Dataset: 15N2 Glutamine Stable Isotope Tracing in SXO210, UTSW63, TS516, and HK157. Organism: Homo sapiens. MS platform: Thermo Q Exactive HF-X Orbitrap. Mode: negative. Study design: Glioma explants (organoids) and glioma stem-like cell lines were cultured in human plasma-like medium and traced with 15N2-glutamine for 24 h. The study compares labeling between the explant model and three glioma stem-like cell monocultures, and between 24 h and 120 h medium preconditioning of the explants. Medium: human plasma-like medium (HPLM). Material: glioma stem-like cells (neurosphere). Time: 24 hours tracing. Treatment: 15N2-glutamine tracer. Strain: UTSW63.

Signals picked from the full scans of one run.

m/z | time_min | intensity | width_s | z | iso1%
166.015 | 1.97 | 8.5e4 | 8 | - | -
241.574 | 1.97 | 8.3e4 | 13 | - | -
186.007 | 1.97 | 7.2e4 | 60 | - | -
621.304 | 1.97 | 6.3e4 | 27 | - | -
522.283 | 1.97 | 6.3e4 | 17 | - | -
108.983 | 1.97 | 5.9e4 | 16 | - | -
154.087 | 1.97 | 5.8e4 | 10 | - | -
225.008 | 1.97 | 5.7e4 | 27 | - | -
186.933 | 1.97 | 5.1e4 | 110 | - | -
205.159 | 1.97 | 4.6e4 | 23 | - | -
123.020 | 1.97 | 4.3e4 | 19 | - | -
121.004 | 1.99 | 2.1e5 | 160 | - | -
367.052 | 1.99 | 1.9e5 | 181 | - | -
212.078 | 1.99 | 1.8e5 | 16 | - | -
188.951 | 1.99 | 1.6e5 | 6 | - | -
164.994 | 1.99 | 1.4e5 | 69 | - | -
163.015 | 1.99 | 1.3e5 | 8 | - | -
157.999 | 1.99 | 1.3e5 | 73 | - | -
190.948 | 1.99 | 1.3e5 | 5 | - | -
96.960 | 1.99 | 6.5e4 | 16 | - | -
187.134 | 1.99 | 5.7e4 | 13 | - | -
703.511 | 1.99 | 4.6e4 | 12 | - | -
234.064 | 1.99 | 4.3e4 | 7 | - | -
78.959 | 1.99 | 4.3e4 | 6 | - | -
321.220 | 1.99 | 4.1e4 | 8 | - | -
203.056 | 1.99 | 4.1e4 | 12 | - | -
273.036 | 1.99 | 4.0e4 | 13 | - | -
173.082 | 1.99 | 3.6e4 | 10 | - | -
524.299 | 1.99 | 3.6e4 | 9 | - | -
170.997 | 1.99 | 3.5e4 | 27 | - | -
137.024 | 2.01 | 5.0e5 | 6 | - | -
199.007 | 2.01 | 4.0e5 | 7 | - | -
96.977 | 2.01 | 3.2e5 | 31 | - | -
190.016 | 2.01 | 2.5e5 | 13 | - | -
167.993 | 2.01 | 1.7e5 | 114 | - | -
101.062 | 2.01 | 1.3e5 | 6 | - | -
85.004 | 2.01 | 1.0e5 | 50 | - | -
132.923 | 2.01 | 1.0e5 | 66 | - | -
159.066 | 2.01 | 6.9e4 | 10 | - | -
452.278 | 2.01 | 5.5e4 | 21 | - | -
223.099 | 2.01 | 5.3e4 | 42 | - | -
187.026 | 2.01 | 5.0e4 | 110 | - | -
183.102 | 2.01 | 4.7e4 | 14 | - | -
217.026 | 2.03 | 4.7e5 | 16 | 1 | 11
241.072 | 2.03 | 2.3e5 | 15 | - | -
232.924 | 2.03 | 2.3e5 | 28 | - | -
195.042 | 2.03 | 2.2e5 | 138 | - | -
169.098 | 2.03 | 1.7e5 | 107 | - | -
157.087 | 2.03 | 1.2e5 | 17 | - | -
224.861 | 2.03 | 1.2e5 | 12 | - | -
136.991 | 2.03 | 1.0e5 | 37 | - | -
245.021 | 2.03 | 9.6e4 | 25 | - | -
450.262 | 2.03 | 9.2e4 | 29 | - | -
99.009 | 2.03 | 7.8e4 | 13 | - | -
199.097 | 2.03 | 5.2e4 | 13 | - | -
185.082 | 2.03 | 5.2e4 | 16 | - | -
160.935 | 2.03 | 5.2e4 | 10 | - | -
141.937 | 2.03 | 5.1e4 | 35 | - | -
117.055 | 2.03 | 4.7e4 | 15 | - | -
393.060 | 2.03 | 4.2e4 | 23 | - | -
133.999 | 2.03 | 3.9e4 | 22 | - | -
178.016 | 2.03 | 3.9e4 | 29 | - | -
373.045 | 2.03 | 3.1e4 | 7 | - | -
95.980 | 2.05 | 5.4e5 | 50 | - | -
228.160 | 2.05 | 3.5e5 | 6 | - | -
163.076 | 2.05 | 3.0e5 | 6 | - | -
391.285 | 2.05 | 8.9e4 | 13 | - | -
77.969 | 2.05 | 8.2e4 | 14 | - | -
237.124 | 2.05 | 7.2e4 | 17 | - | -
100.985 | 2.05 | 7.1e4 | 107 | - | -
188.010 | 2.05 | 6.9e4 | 62 | - | -
161.994 | 2.05 | 5.9e4 | 10 | - | -
250.039 | 2.05 | 5.1e4 | 5 | - | -
253.217 | 2.05 | 4.6e4 | 6 | - | -
424.247 | 2.05 | 4.3e4 | 9 | - | -
291.200 | 2.05 | 3.1e4 | 6 | - | -
204.124 | 2.07 | 5.1e5 | 7 | - | -
168.949 | 2.07 | 8.9e4 | 13 | - | -
135.986 | 2.07 | 7.0e4 | 15 | - | -
166.016 | 2.07 | 6.9e4 | 24 | - | -
129.030 | 2.07 | 6.9e4 | 62 | - | -
155.009 | 2.07 | 5.6e4 | 14 | - | -
184.964 | 2.07 | 5.5e4 | 34 | - | -
135.971 | 2.07 | 4.1e4 | 12 | - | -
185.005 | 2.07 | 4.1e4 | 28 | - | -
76.958 | 2.07 | 3.7e4 | 14 | - | -
844.607 | 2.07 | 3.7e4 | 13 | - | -
112.004 | 2.07 | 3.6e4 | 55 | - | -
164.035 | 2.09 | 5.5e4 | 16 | - | -
384.833 | 2.09 | 5.3e4 | 37 | - | -
110.024 | 2.09 | 4.1e4 | 16 | - | -
426.286 | 2.09 | 3.0e4 | 9 | - | -
422.327 | 2.11 | 1.2e5 | 47 | 1 | 36
204.005 | 2.11 | 8.3e4 | 32 | - | -
94.979 | 2.11 | 7.2e4 | 16 | - | -
184.984 | 2.11 | 3.4e4 | 19 | - | -
148.015 | 2.13 | 1.6e5 | 113 | - | -
121.040 | 2.13 | 1.5e5 | 6 | - | -
159.031 | 2.13 | 9.0e4 | 9 | - | -
296.006 | 2.13 | 5.3e4 | 31 | - | -
